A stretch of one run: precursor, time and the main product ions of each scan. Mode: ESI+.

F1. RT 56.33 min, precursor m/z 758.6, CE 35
251.3 3
281.1 4
337.4 4
352.1 4
455.6 4
475.3 3
477.2 9
502.8 4
557.5 3
571.6 5
585.6 3
587.8 3
599.2 10
600.5 100
601.7 35
627.9 3
640.5 3
673.4 6
677.5 4
679.2 9
695.5 12
697.7 5
700.8 5
712.3 6
713.3 12
722.6 3
739.4 16
740.9 7

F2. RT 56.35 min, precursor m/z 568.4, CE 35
171.2 5
187.3 6
197.3 7
209.1 11
211.2 5
223.4 5
225.1 5
239.3 6
265.4 6
266.2 5
267.2 5
277.2 5
283.4 5
310.4 5
338.2 56
339.4 6
411.4 5
415.4 5
429.4 8
430.4 8
476.3 100
477.4 7
521.3 7
523.5 6
548.6 5
549.5 12
550.5 13
551.4 6

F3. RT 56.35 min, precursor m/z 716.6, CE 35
323.4 4
341.1 2
461.3 7
635.5 2
653.4 100
671.3 3
699.1 3

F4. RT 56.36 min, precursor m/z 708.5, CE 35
607.4 15
663.3 100

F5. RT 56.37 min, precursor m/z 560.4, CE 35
459.3 2
515.3 100

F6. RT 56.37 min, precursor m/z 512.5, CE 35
449.4 8
467.4 100

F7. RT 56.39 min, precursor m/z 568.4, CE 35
185.2 5
187.1 4
197.2 8
199.2 4
209.2 5
221.3 4
223.1 4
225.3 5
265.2 5
267.2 4
277.3 4
283.3 6
323.3 4
338.2 58
339.4 7
427.5 4
429.4 6
430.3 9
458.5 4
476.2 100
477.4 10
505.3 7
521.3 4
522.7 4
523.4 7
549.5 14
550.4 12
551.4 5

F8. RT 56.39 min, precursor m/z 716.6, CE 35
323.4 3
341.3 2
437.5 3
461.3 7
554.5 5
573.6 2
635.5 2
652.9 11
653.5 100
670.6 2
671.3 2
699.3 2

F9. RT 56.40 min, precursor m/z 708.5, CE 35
607.3 14
663.3 100

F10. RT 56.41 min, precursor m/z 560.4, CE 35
515.3 100

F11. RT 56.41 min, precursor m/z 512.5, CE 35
431.5 2
449.5 7
467.4 100

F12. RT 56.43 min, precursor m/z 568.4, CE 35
173.3 5
183.3 6
185.2 6
197.2 13
209.3 7
211.2 5
221.2 8
223.3 5
239.3 5
265.3 7
281.3 5
283.4 6
291.3 5
305.3 5
338.2 62
339.4 9
429.4 8
430.5 12
458.5 5
475.7 19
476.4 100
477.3 14
521.3 6
523.4 9
548.6 6
549.5 14
550.5 9
551.5 5

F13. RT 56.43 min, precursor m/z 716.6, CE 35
323.3 5
437.3 2
461.4 8
554.6 4
573.6 3
575.4 2
653.5 100
671.2 4
698.6 2

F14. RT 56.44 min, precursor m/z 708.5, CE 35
607.3 13
663.4 100

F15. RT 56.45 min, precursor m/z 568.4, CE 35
185.0 6
187.2 6
194.8 9
197.2 12
198.2 7
207.3 6
209.2 6
210.2 6
211.2 9
225.3 6
226.3 6
263.3 5
283.1 8
305.3 6
325.6 5
338.3 39
339.3 58
416.4 8
430.5 8
431.3 14
459.4 7
476.7 38
477.5 100
505.4 6
506.5 9
533.5 5
536.5 5
551.5 12

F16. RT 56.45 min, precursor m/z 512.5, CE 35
449.4 9
467.4 100

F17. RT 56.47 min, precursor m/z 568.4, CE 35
171.2 5
175.2 6
185.1 6
191.2 5
195.3 5
197.2 12
209.3 9
211.3 6
221.3 8
223.3 7
235.3 7
237.4 6
251.3 5
261.3 5
321.4 5
323.4 7
338.2 62
339.5 11
427.4 7
429.4 8
430.3 11
475.7 13
476.3 100
477.3 16
523.2 9
549.4 20
550.5 12
551.4 5

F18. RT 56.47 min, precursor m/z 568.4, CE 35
173.1 8
185.2 6
195.5 5
197.2 11
198.2 10
207.3 5
209.2 5
212.2 5
213.2 4
223.3 6
226.2 4
234.0 5
239.4 5
265.3 4
274.2 5
323.2 6
337.6 12
338.3 29
339.3 55
429.4 7
430.4 16
431.4 17
459.3 4
476.4 41
477.3 100
506.2 7
524.3 9
551.3 21

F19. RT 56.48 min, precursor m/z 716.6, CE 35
323.4 4
437.3 3
461.3 7
554.5 5
573.7 3
653.4 100
671.4 4
699.2 2

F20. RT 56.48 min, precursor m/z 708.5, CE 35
607.4 14
663.4 100

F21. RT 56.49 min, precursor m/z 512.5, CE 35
449.5 7
467.4 100

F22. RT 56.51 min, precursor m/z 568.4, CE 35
183.2 6
185.2 5
187.3 6
197.3 11
198.0 4
209.3 10
211.3 8
235.3 6
237.5 4
251.3 4
275.3 4
277.3 5
283.4 6
289.3 4
323.4 5
338.2 75
339.4 10
411.3 5
427.5 6
429.5 8
430.5 10
475.7 16
476.4 100
477.4 17
505.6 5
523.4 4
549.6 14
550.7 14

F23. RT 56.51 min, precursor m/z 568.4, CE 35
175.2 5
177.3 6
183.2 7
184.1 4
185.2 5
187.2 6
193.3 3
195.1 5
197.2 8
198.1 8
201.2 4
209.3 6
223.3 4
225.3 4
264.3 6
305.3 4
323.4 5
337.6 7
338.3 25
339.3 49
416.4 4
430.5 11
431.3 12
459.4 4
476.3 23
477.3 100
524.3 10
551.5 13

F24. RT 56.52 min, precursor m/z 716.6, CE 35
323.3 5
341.3 3
437.4 3
461.5 10
554.5 5
573.5 2
635.4 6
652.9 16
653.5 100
670.5 3
671.4 4
698.8 3

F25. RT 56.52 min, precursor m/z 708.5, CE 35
607.5 14
663.4 100

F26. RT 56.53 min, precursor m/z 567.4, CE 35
171.2 14
183.2 12
211.3 13
249.4 13
253.4 10
265.4 12
275.3 11
281.5 15
282.4 16
295.3 10
309.5 12
310.5 20
311.4 10
339.5 10
345.4 15
359.2 10
363.4 11
411.4 18
427.2 19
429.2 12
445.5 16
475.5 10
493.4 13
504.4 10
507.5 11
521.3 14
531.6 12
549.4 100

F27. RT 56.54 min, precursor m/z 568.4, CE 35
171.2 4
173.2 4
183.3 4
185.2 6
187.3 4
197.2 11
209.3 7
211.3 4
221.2 5
223.2 5
235.4 4
239.3 4
261.3 5
265.3 5
275.3 4
277.2 5
283.3 5
323.0 4
338.2 64
339.4 6
429.4 7
430.4 9
458.4 5
476.2 100
477.4 13
523.5 4
549.5 14
550.5 7

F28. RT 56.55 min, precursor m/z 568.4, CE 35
169.3 4
175.2 5
184.2 4
185.3 4
187.0 5
197.3 13
198.2 5
209.2 7
210.2 6
211.3 6
223.2 4
225.2 5
239.4 5
261.3 6
323.2 6
324.4 5
337.2 4
338.3 46
339.3 52
429.4 5
430.4 11
431.4 17
459.3 9
476.5 35
477.5 100
506.3 5
524.3 5
551.4 17

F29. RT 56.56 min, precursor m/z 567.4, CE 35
195.2 8
197.4 9
235.3 13
277.1 14
281.3 11
282.4 11
283.3 9
291.5 9
300.4 8
303.4 9
310.5 13
321.4 9
328.6 12
343.4 8
345.3 9
361.3 20
363.5 10
409.4 11
411.3 20
427.5 14
429.5 12
445.4 12
457.4 12
475.5 32
493.6 9
509.4 11
521.2 11
549.6 100

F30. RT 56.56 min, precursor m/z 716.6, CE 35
323.4 5
437.4 3
461.4 9
554.4 5
573.4 3
635.6 2
652.8 9
653.6 100
671.4 4
698.8 2

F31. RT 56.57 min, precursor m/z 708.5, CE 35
607.3 13
663.4 100

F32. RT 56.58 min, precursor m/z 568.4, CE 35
171.2 5
173.1 6
175.2 6
183.3 4
185.2 5
187.2 5
197.2 12
201.1 5
209.2 7
211.3 5
217.3 4
235.2 5
237.2 5
239.3 4
323.2 8
337.6 10
338.3 59
339.4 10
411.5 5
427.4 7
429.4 8
430.3 13
458.5 6
475.7 22
476.4 100
477.2 9
549.4 17
550.5 11

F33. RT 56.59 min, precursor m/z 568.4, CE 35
175.2 4
183.2 6
185.3 6
186.2 4
187.2 5
191.2 5
197.2 9
198.3 6
209.1 8
210.3 5
211.3 5
225.1 5
239.2 5
284.3 4
290.5 5
323.4 5
324.4 5
338.2 56
339.4 54
429.5 7
430.3 13
431.4 14
458.4 4
459.4 7
476.5 58
477.4 100
550.7 6
551.4 12

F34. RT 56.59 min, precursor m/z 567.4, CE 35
169.3 9
185.2 10
209.2 10
211.2 9
221.3 13
235.1 10
251.4 8
282.3 13
283.3 13
291.3 11
309.8 10
310.6 19
319.3 9
345.5 12
355.4 8
361.2 9
363.4 8
375.4 10
411.3 14
427.4 16
429.5 11
445.4 12
475.3 35
493.3 11
511.4 9
521.4 10
531.5 14
549.3 100

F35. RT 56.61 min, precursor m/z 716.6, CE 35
323.4 4
341.3 2
461.3 7
554.5 4
635.2 2
652.8 8
653.5 100
670.6 4
671.4 3

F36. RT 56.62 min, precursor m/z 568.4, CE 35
171.2 7
175.1 5
187.3 6
195.2 5
197.2 10
209.2 5
211.1 7
221.3 5
223.2 5
235.2 5
237.2 5
239.3 6
277.3 5
319.5 6
337.3 6
338.3 67
339.4 10
411.5 5
415.3 5
427.4 6
429.4 9
430.4 15
458.5 5
475.6 19
476.3 100
477.3 15
549.5 17
550.4 9

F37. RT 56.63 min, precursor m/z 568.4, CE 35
171.2 4
175.3 4
184.2 3
185.3 6
187.4 5
197.2 7
198.2 4
199.2 7
207.2 4
209.3 6
211.2 4
222.2 4
225.3 4
235.2 3
239.2 3
277.3 4
324.3 4
338.2 42
339.3 47
362.4 3
429.6 5
430.4 11
431.4 9
459.4 5
476.3 39
477.4 100
550.5 6
551.5 15

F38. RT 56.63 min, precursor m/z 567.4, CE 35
197.2 10
199.2 8
221.3 8
223.2 9
235.3 9
237.2 7
239.1 7
249.1 9
265.4 10
277.3 10
279.4 10
281.4 7
289.3 10
291.4 7
309.5 10
310.4 12
329.3 8
345.4 11
359.4 8
361.3 7
363.3 10
411.4 11
427.5 13
429.4 10
445.4 7
475.4 20
522.3 8
549.4 100

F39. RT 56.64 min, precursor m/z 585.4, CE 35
197.2 8
209.2 7
211.3 6
223.2 8
237.2 8
283.3 10
321.5 9
345.4 11
351.3 6
361.5 6
363.3 7
371.5 7
377.4 9
413.3 12
421.5 7
429.4 6
447.6 10
475.6 7
493.4 13
501.4 6
504.3 6
522.1 8
525.2 9
540.3 9
549.5 23
566.8 19
567.5 100
568.3 7

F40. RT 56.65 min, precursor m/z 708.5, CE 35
607.4 13
663.3 100

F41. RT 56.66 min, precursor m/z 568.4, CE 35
183.2 6
185.2 8
187.2 5
197.3 9
199.2 5
209.2 8
211.3 9
223.2 5
235.2 5
237.3 5
239.3 5
259.3 5
261.3 6
277.3 6
283.3 5
323.3 5
337.6 11
338.3 61
339.2 10
411.3 6
427.3 5
429.4 9
430.3 12
475.7 22
476.4 100
477.4 19
549.4 26
550.4 12

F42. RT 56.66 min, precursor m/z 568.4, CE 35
169.0 5
173.3 5
183.2 7
185.4 6
187.2 6
197.3 10
198.3 7
209.3 5
211.3 8
263.2 5
278.2 4
284.5 5
320.4 6
321.5 5
323.3 4
324.3 7
337.8 14
338.4 43
339.4 55
429.4 5
430.4 15
431.4 14
458.4 5
459.3 6
476.3 36
477.4 100
513.3 6
551.5 11

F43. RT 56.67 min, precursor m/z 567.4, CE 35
185.2 9
211.3 20
221.3 16
223.2 11
225.3 9
265.1 12
267.4 9
275.2 10
277.5 12
281.3 14
282.5 18
289.5 12
300.7 9
309.5 15
310.5 18
329.4 10
345.5 10
361.4 11
411.4 26
413.4 13
427.5 18
429.4 19
445.4 16
475.4 22
493.3 11
521.6 21
531.5 16
549.4 100

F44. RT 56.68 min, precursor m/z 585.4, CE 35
185.2 9
187.1 12
209.2 10
221.3 10
223.3 9
237.3 10
253.4 12
275.5 9
295.4 7
319.3 9
333.4 7
397.5 8
411.2 10
413.4 14
425.4 10
445.3 10
446.4 7
487.6 8
491.4 10
493.3 17
503.3 8
504.4 9
522.6 9
525.4 18
549.6 39
565.8 7
566.8 41
567.5 100

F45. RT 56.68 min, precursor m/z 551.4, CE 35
175.2 16
195.1 13
209.2 10
237.3 10
257.2 11
279.4 10
281.4 29
282.5 10
283.4 12
285.3 9
289.2 10
295.4 66
296.5 17
298.5 16
299.4 12
319.5 9
343.4 14
345.2 12
357.4 13
397.5 12
398.5 10
411.3 17
413.3 10
429.5 20
477.3 21
493.5 12
495.5 23
533.5 100

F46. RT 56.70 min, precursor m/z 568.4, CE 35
171.1 7
175.3 5
183.3 6
185.2 5
187.2 6
197.2 9
199.2 5
209.3 10
211.2 9
221.2 7
223.3 5
225.4 8
239.4 6
277.3 5
283.4 5
323.5 5
337.6 11
338.3 67
339.4 9
411.3 7
427.5 8
429.4 10
430.3 13
475.7 18
476.3 100
477.3 14
549.4 22
550.5 13

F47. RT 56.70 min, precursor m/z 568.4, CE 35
174.1 3
183.2 4
185.1 6
187.2 5
192.3 4
197.2 5
199.2 4
208.2 4
209.2 6
211.3 4
221.3 4
265.4 4
292.3 4
323.3 4
324.3 5
337.5 5
338.3 33
339.3 46
398.3 3
416.3 4
430.5 9
431.4 12
459.4 7
476.3 24
477.3 100
536.3 5
551.1 8
551.8 5

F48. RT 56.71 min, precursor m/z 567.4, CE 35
169.2 8
197.3 6
211.3 8
223.3 6
235.3 6
277.3 9
281.2 7
282.6 8
283.4 7
289.4 12
291.4 13
309.5 8
310.5 7
317.4 6
343.4 7
345.3 9
359.4 9
361.3 9
363.4 7
409.3 9
411.5 14
427.3 12
429.4 15
445.0 8
475.4 15
511.4 8
531.3 15
549.5 100

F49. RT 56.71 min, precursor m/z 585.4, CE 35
167.2 7
195.2 7
209.2 10
221.3 10
241.2 7
263.3 7
277.3 8
279.5 8
283.2 7
289.3 9
349.5 8
361.4 9
363.5 11
365.3 8
407.5 7
411.4 15
429.4 12
445.4 13
446.5 7
447.5 9
493.5 9
521.4 9
522.4 11
525.4 14
539.3 9
549.5 32
566.8 54
567.5 100

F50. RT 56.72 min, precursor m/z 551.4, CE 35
221.1 13
223.3 14
265.3 20
273.4 14
281.4 51
295.4 51
296.4 16
298.6 28
299.4 25
313.3 18
317.3 13
345.5 25
357.5 14
359.3 13
397.4 24
411.4 15
413.0 14
429.4 37
439.6 16
443.5 14
459.4 18
463.5 15
471.4 13
477.3 22
495.4 29
533.0 32
533.7 100
536.6 23

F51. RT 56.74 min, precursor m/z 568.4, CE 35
173.2 5
175.3 5
185.2 5
187.2 5
195.3 5
197.3 8
209.2 7
211.3 6
221.2 6
225.2 5
235.4 5
237.4 6
239.2 5
265.3 5
277.3 5
323.4 5
337.5 8
338.3 60
339.3 9
411.4 5
429.6 9
430.4 11
458.5 5
475.2 7
476.3 100
477.4 13
549.6 15
550.6 11

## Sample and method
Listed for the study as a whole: Medicago truncatula, blank sample
Mass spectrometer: LTQ-Orbitrap XL (Thermo Fisher Scientific)
Sample: cultivar: Jemalong A17; tissue: shoot; treatment: Unlabeled; organism: Medicago truncatula
Study: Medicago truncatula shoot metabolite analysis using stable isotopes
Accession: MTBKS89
